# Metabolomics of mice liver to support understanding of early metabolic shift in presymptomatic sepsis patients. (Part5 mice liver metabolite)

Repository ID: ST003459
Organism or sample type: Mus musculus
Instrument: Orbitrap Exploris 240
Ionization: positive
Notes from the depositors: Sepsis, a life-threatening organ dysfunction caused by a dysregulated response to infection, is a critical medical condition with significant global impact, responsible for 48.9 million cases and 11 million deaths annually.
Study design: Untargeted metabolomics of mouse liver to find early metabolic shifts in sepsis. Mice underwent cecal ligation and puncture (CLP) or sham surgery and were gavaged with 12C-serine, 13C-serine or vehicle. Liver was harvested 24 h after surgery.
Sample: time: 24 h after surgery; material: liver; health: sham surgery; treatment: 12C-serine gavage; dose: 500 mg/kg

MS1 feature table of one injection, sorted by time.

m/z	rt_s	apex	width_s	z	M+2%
116.034	68	4.9e5	2	-	-
95.060	68	4.7e5	3	-	-
83.060	68	2.7e5	3	-	-
87.055	68	2.6e5	3	-	-
191.139	68	2.4e5	3	-	-
251.037	68	1.5e6	3	-	-
222.029	68	1.2e6	3	1	-
86.096	68	9.2e5	3	-	-
275.171	68	9.0e5	3	1	-
185.071	68	5.3e5	3	-	-
196.968	68	4.7e5	3	-	-
125.000	68	3.6e5	3	-	-
74.024	68	2.9e5	3	-	-
262.140	68	2.8e5	4	-	-
193.082	68	2.6e5	3	-	-
127.021	68	2.0e5	3	-	-
304.956	68	1.6e5	3	-	-
197.952	68	1.5e5	3	-	-
367.139	69	5.7e5	3	-	-
216.063	69	5.4e5	3	-	-
206.055	69	5.0e5	3	-	-
198.053	69	1.8e5	3	-	-
272.089	70	9.4e5	3	-	-
248.160	70	6.3e5	5	-	-
175.144	70	3.3e5	3	-	-
291.166	70	1.8e5	2	-	-
189.980	70	6.1e5	3	-	-
163.071	70	2.6e5	3	-	-
233.022	70	2.4e5	3	-	-
194.058	71	1.2e6	3	-	-
102.055	71	8.6e5	4	-	-
101.071	71	7.1e5	4	-	-
560.079	71	6.9e5	6	1	-
250.122	71	6.5e5	6	-	-
185.032	71	4.9e5	3	-	-
248.088	71	2.0e5	5	-	-
326.108	71	1.8e5	3	-	-
148.074	71	1.8e5	5	-	-
115.039	71	1.5e5	5	-	-
169.058	72	4.5e5	3	-	-
179.055	72	2.0e5	3	-	-
85.029	72	1.7e5	3	-	-
121.099	72	1.6e5	3	-	-
432.222	72	6.7e5	2	-	-
177.087	72	4.3e5	3	-	-
332.193	72	3.9e5	3	-	-
247.058	72	3.1e5	3	-	-
431.087	72	3.1e5	2	-	-
221.077	72	2.3e5	5	-	-
178.107	72	1.5e5	3	-	-
257.125	73	8.0e5	4	-	-
116.071	73	7.9e5	4	-	-
158.092	73	7.3e5	3	-	-
176.116	73	5.6e5	3	-	-
284.135	73	5.6e5	3	-	-
204.098	73	4.8e5	4	-	-
132.066	73	3.8e5	4	-	-
358.035	73	3.3e5	3	-	-
191.066	73	3.0e5	3	-	-
284.106	73	2.9e5	3	-	-
157.108	73	2.8e5	3	-	-
130.098	73	2.7e5	3	-	-
125.001	73	2.3e5	3	-	-
140.143	73	2.1e5	3	-	-
127.039	74	1.3e6	3	1	-
162.076	74	1.1e6	3	-	-
153.092	74	8.1e5	3	-	-
97.028	74	7.6e5	4	-	-
382.043	74	5.6e5	3	-	-
154.134	74	4.6e5	3	-	-
355.032	74	4.6e5	3	-	-
415.054	74	4.3e5	3	-	-
446.159	74	4.2e5	3	-	-
69.034	74	3.7e5	4	-	-
294.148	74	3.7e5	3	-	-
180.621	74	3.6e5	2	-	-
124.087	74	3.4e5	3	-	-
243.109	74	2.9e5	3	-	-
271.104	74	2.9e5	3	-	-
294.003	74	2.7e5	3	-	-
305.182	74	2.6e5	3	-	-
295.011	74	2.6e5	3	-	-
109.028	74	2.4e5	3	-	-
135.081	74	2.3e5	3	-	-
360.235	74	2.3e5	3	-	-
405.051	74	2.1e5	3	-	-
414.045	74	1.7e5	3	-	-
234.990	74	1.6e5	3	-	-
81.034	74	1.6e5	3	-	-
261.119	74	1.4e6	3	-	-
207.098	74	1.2e6	3	-	-
216.098	74	1.1e6	3	-	-
217.082	74	9.8e5	3	-	-
144.066	74	2.6e5	4	-	-
451.030	74	2.0e5	3	-	-
132.102	74	1.8e5	6	-	-
175.058	75	1.0e6	2	-	-
160.097	75	9.0e5	3	-	-
285.119	75	1.9e5	4	-	-
99.044	75	1.7e5	6	-	-
249.037	75	3.4e5	6	-	-
122.027	75	3.3e5	2	-	-
105.104	76	7.9e5	3	-	-
233.063	76	7.7e5	5	-	-
289.162	76	5.0e5	3	-	-
205.082	76	3.2e5	3	-	-
257.147	77	1.2e6	2	-	-
156.042	77	3.4e5	5	-	-
237.181	77	3.3e5	3	-	-
140.068	77	2.5e5	5	-	-
257.247	77	1.9e5	285	-	-
203.086	77	4.6e5	6	-	-
73.969	77	3.2e5	15	-	-
325.113	77	2.0e5	3	-	-
166.053	78	4.0e5	3	-	-
360.150	78	3.7e5	3	-	-
228.108	78	2.6e5	3	-	-
262.103	79	4.7e5	5	-	-
363.235	79	4.0e5	3	-	-
210.097	79	3.5e5	5	-	-
146.081	79	2.2e5	3	-	-
118.943	79	1.8e5	21	-	-
189.016	79	1.6e5	3	-	-
168.087	79	8.3e5	3	-	-
69.045	79	3.5e5	3	-	-
150.076	79	2.9e5	3	-	-
186.087	79	2.7e5	3	-	-
133.050	79	1.9e5	3	-	-
260.053	80	1.2e6	3	1	-
186.076	80	1.2e6	3	1	-
222.097	80	1.1e6	3	-	-
177.087	80	8.5e5	3	-	-
104.071	80	8.3e5	2	-	-
147.076	80	7.5e5	3	-	-
138.055	80	4.8e5	3	-	-
184.073	80	4.0e5	5	-	-
168.066	80	3.6e5	3	-	-
235.092	80	3.0e5	3	-	-
201.087	80	2.5e5	2	-	-
159.076	80	2.2e5	5	-	-
170.092	82	1.1e6	3	-	-
370.074	82	9.4e5	3	-	-
276.167	82	7.6e5	4	-	-
69.034	82	4.0e5	3	-	-
159.051	82	3.3e5	3	-	-
303.178	82	2.9e5	3	-	-
116.045	82	2.2e5	3	-	-
144.102	82	1.9e5	2	-	-
181.033	82	1.6e5	5	-	-
192.979	82	4.4e5	3	-	-
115.037	82	3.5e5	3	-	-
290.146	82	2.3e5	3	-	-
111.148	83	5.6e5	3	-	-
114.055	83	3.1e5	5	-	-
168.044	83	2.4e5	3	-	-
102.091	84	1.3e6	3	-	-
69.137	84	8.9e5	3	-	-
85.028	84	8.2e5	3	-	-
172.166	84	6.7e5	3	-	-
89.964	84	5.3e5	5	-	-
203.086	84	4.4e5	4	-	-
191.102	84	3.8e5	3	-	-
275.135	84	3.6e5	3	-	-
73.969	84	3.5e5	17	-	-
279.191	84	2.3e5	3	-	-
173.092	84	2.0e5	5	-	-
288.248	84	1.9e5	3	-	-
119.959	84	1.7e5	28	-	-
66.116	84	1.6e5	3	-	-
68.130	84	1.6e5	3	-	-
163.109	84	7.1e5	3	-	-
248.124	84	3.9e5	4	-	-
129.066	84	3.1e5	4	-	-
263.087	84	3.0e5	2	-	-
560.079	84	2.9e5	4	-	-
188.176	84	2.6e5	3	-	-
245.077	84	2.3e5	2	-	-
134.961	84	1.9e5	20	-	-
235.092	85	4.3e5	4	-	-
138.055	86	4.3e5	2	-	-
177.087	86	3.5e5	3	-	-
76.076	86	1.8e5	3	-	-
150.076	86	1.8e5	2	-	-
503.293	86	1.6e5	4	-	-
365.105	86	1.2e6	7	1	2
304.162	86	1.1e6	3	-	-
381.079	86	5.0e5	3	-	-
145.050	86	2.6e5	6	-	-
374.166	86	1.6e5	4	-	-
163.060	86	1.5e5	6	-	-
325.113	87	1.7e6	5	1	-
278.128	87	8.6e5	3	-	-
221.113	87	3.2e5	3	-	-
205.082	87	2.5e5	3	-	-
707.221	87	1.8e5	2	1	-
342.139	87	1.4e5	3	-	-
337.161	88	1.5e6	3	-	-
458.187	88	8.1e5	3	1	-
222.097	88	7.4e5	6	-	-
161.092	88	6.8e5	3	-	-
